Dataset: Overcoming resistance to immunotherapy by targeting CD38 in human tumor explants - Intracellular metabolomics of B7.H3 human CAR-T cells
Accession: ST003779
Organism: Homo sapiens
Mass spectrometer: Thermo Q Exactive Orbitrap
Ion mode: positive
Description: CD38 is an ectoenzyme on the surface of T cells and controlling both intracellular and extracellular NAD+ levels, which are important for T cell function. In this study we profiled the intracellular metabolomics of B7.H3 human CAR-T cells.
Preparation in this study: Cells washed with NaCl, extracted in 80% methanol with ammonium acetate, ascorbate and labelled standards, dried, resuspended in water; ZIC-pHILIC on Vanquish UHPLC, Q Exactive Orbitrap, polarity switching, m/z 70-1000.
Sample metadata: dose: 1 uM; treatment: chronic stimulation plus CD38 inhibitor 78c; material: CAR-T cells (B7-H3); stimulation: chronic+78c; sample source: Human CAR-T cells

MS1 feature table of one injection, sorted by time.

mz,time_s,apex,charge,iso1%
220.120,110,1.6e6,-,-
197.104,110,1.5e6,-,-
165.077,110,1.5e6,-,-
117.066,110,1.5e6,-,-
182.093,110,1.0e6,-,-
184.108,110,9.5e5,-,-
131.082,110,9.1e5,-,-
236.114,110,9.0e5,-,-
259.130,110,8.8e5,-,-
195.088,110,8.3e5,-,-
178.098,110,8.2e5,-,-
243.183,110,8.0e5,-,-
116.082,110,7.9e5,-,-
211.119,110,7.8e5,-,-
234.135,110,7.7e5,-,-
219.099,110,7.7e5,-,-
183.124,110,7.6e5,-,-
108.056,110,7.6e5,-,-
142.061,110,7.5e5,-,-
246.135,110,7.3e5,-,-
216.124,110,7.2e5,-,-
222.135,110,7.0e5,-,-
204.125,110,6.8e5,-,-
250.130,110,6.8e5,-,-
273.146,110,6.2e5,-,-
233.115,110,6.1e5,-,-
129.066,110,6.1e5,-,-
238.130,110,6.1e5,-,-
180.088,110,6.1e5,-,-
135.067,110,5.8e5,-,-
245.115,110,5.6e5,-,-
192.088,110,5.4e5,-,-
235.165,110,5.3e5,-,-
194.093,110,5.2e5,-,-
171.138,110,4.8e5,-,-
222.099,110,4.7e5,-,-
415.241,110,4.6e5,-,-
263.126,110,4.5e5,-,-
169.072,110,4.1e5,-,-
267.196,110,3.3e5,-,-
316.212,111,1.5e6,-,-
535.217,111,8.7e5,-,-
519.186,111,6.2e5,-,-
771.506,111,4.5e5,-,-
280.137,111,4.4e5,-,-
288.290,111,4.0e5,-,-
502.280,111,3.9e5,-,-
706.594,111,3.6e5,-,-
149.054,111,3.3e5,-,-
240.121,111,2.9e5,-,-
133.065,111,2.8e5,-,-
105.034,112,1.6e6,-,-
276.196,112,7.4e5,-,-
89.071,112,7.3e5,-,-
144.077,112,7.3e5,-,-
156.113,112,6.1e5,-,-
453.168,112,4.9e5,-,-
147.040,112,4.7e5,-,-
525.376,112,4.3e5,-,-
99.092,112,4.1e5,-,-
522.357,113,9.6e5,1,36
239.128,113,9.3e5,-,-
345.275,113,5.4e5,-,-
480.345,113,5.2e5,-,-
191.164,113,4.5e5,-,-
544.341,113,4.3e5,-,-
290.171,113,4.2e5,-,-
522.321,113,3.5e5,-,-
167.107,113,3.1e5,-,-
101.060,113,2.9e5,-,-
285.206,113,2.7e5,-,-
192.139,115,1.2e6,-,-
364.151,115,6.5e5,-,-
482.361,115,6.5e5,-,-
309.227,115,4.8e5,-,-
367.133,115,3.9e5,-,-
508.377,115,3.2e5,-,-
269.211,115,3.2e5,-,-
244.227,115,2.9e5,-,-
188.128,115,2.8e5,-,-
225.149,115,2.7e5,-,-
390.072,117,1.4e6,-,-
496.341,117,1.4e6,1,29
296.132,117,9.3e5,1,33
113.060,117,9.1e5,-,-
403.125,117,6.0e5,-,-
214.180,117,4.1e5,-,-
255.159,117,3.6e5,-,-
362.135,117,3.2e5,-,-
490.323,117,3.0e5,-,-
402.271,117,2.6e5,-,-
163.133,118,8.9e5,-,-
387.130,118,3.7e5,-,-
608.387,118,3.7e5,-,-
87.100,118,3.5e5,-,-
123.081,118,2.8e5,-,-
211.097,119,2.2e6,-,-
251.186,119,1.9e6,1,11
233.079,119,1.1e6,-,-
336.156,119,1.0e6,-,-
249.160,119,7.9e5,-,-
564.360,119,5.3e5,-,-
164.107,119,3.7e5,-,-
380.164,120,1.8e6,1,18
225.196,120,1.5e6,1,16
352.133,120,1.0e6,-,-
220.134,120,8.0e5,-,-
520.334,120,7.9e5,-,-
202.119,120,5.6e5,-,-
274.202,120,3.7e5,-,-
302.306,120,3.7e5,-,-
324.166,120,3.5e5,-,-
200.165,120,3.3e5,-,-
229.199,120,3.1e5,-,-
358.244,120,2.6e5,-,-
210.149,121,2.0e6,1,14
114.037,121,1.6e6,-,-
438.170,121,1.4e6,1,22
373.062,121,1.3e6,-,-
371.327,121,1.3e6,1,23
476.307,121,1.2e6,1,30
280.129,121,1.1e6,-,-
331.140,121,7.7e5,-,-
315.145,121,6.1e5,-,-
307.111,121,5.8e5,-,-
216.196,121,5.7e5,-,-
159.113,121,4.9e5,-,-
117.055,121,3.8e5,-,-
334.140,121,3.2e5,-,-
189.070,121,3.1e5,-,-
256.127,121,3.0e5,-,-
239.176,122,6.7e5,-,-
259.119,122,6.0e5,-,-
360.061,122,5.7e5,-,-
237.170,122,5.2e5,-,-
253.144,122,2.9e5,-,-
432.281,124,1.7e6,1,23
313.130,124,6.7e5,-,-
183.102,124,5.6e5,-,-
269.186,124,4.6e5,-,-
222.124,125,1.1e6,-,-
211.072,125,5.9e5,-,-
285.135,125,3.7e5,-,-
266.173,126,5.7e5,-,-
268.093,126,5.4e5,-,-
111.081,126,2.9e5,-,-
193.144,127,2.0e6,-,-
196.061,127,6.7e5,-,-
198.186,127,5.1e5,-,-
229.109,127,5.0e5,-,-
209.092,127,4.4e5,-,-
165.103,127,4.2e5,-,-
152.107,127,4.0e5,-,-
312.146,127,3.6e5,-,-
313.176,127,3.3e5,-,-
223.108,127,3.3e5,-,-
229.157,127,3.2e5,-,-
207.124,128,2.1e6,-,-
179.093,128,2.0e6,-,-
154.098,128,2.0e6,-,-
163.098,128,2.0e6,-,-
246.243,128,1.8e6,1,16
193.109,128,1.8e6,-,-
175.098,128,1.7e6,-,-
123.067,128,1.3e6,-,-
217.120,128,1.3e6,-,-
220.120,128,1.3e6,-,-
155.093,128,1.2e6,-,-
250.132,128,1.2e6,-,-
205.109,128,1.1e6,-,-
164.093,128,1.1e6,-,-
202.109,128,1.0e6,-,-
181.109,128,1.0e6,-,-
178.109,128,1.0e6,-,-
169.109,128,1.0e6,-,-
206.104,128,1.0e6,-,-
168.113,128,9.9e5,-,-
208.120,128,9.8e5,-,-
323.088,128,9.5e5,-,-
177.114,128,9.3e5,-,-
156.139,128,9.2e5,-,-
161.082,128,8.9e5,-,-
176.093,128,8.4e5,-,-
232.120,128,8.4e5,-,-
218.093,128,8.0e5,-,-
204.125,128,7.3e5,-,-
327.201,128,7.1e5,-,-
217.109,128,6.2e5,-,-
259.130,128,5.8e5,-,-
184.108,128,5.6e5,-,-
134.072,128,5.4e5,-,-
273.135,128,4.9e5,-,-
183.088,128,4.8e5,-,-
187.098,128,4.7e5,-,-
113.090,128,4.4e5,-,-
189.114,128,4.4e5,-,-
353.146,128,4.3e5,-,-
432.115,128,4.0e5,-,-
269.100,128,3.6e5,-,-
257.114,128,3.4e5,-,-
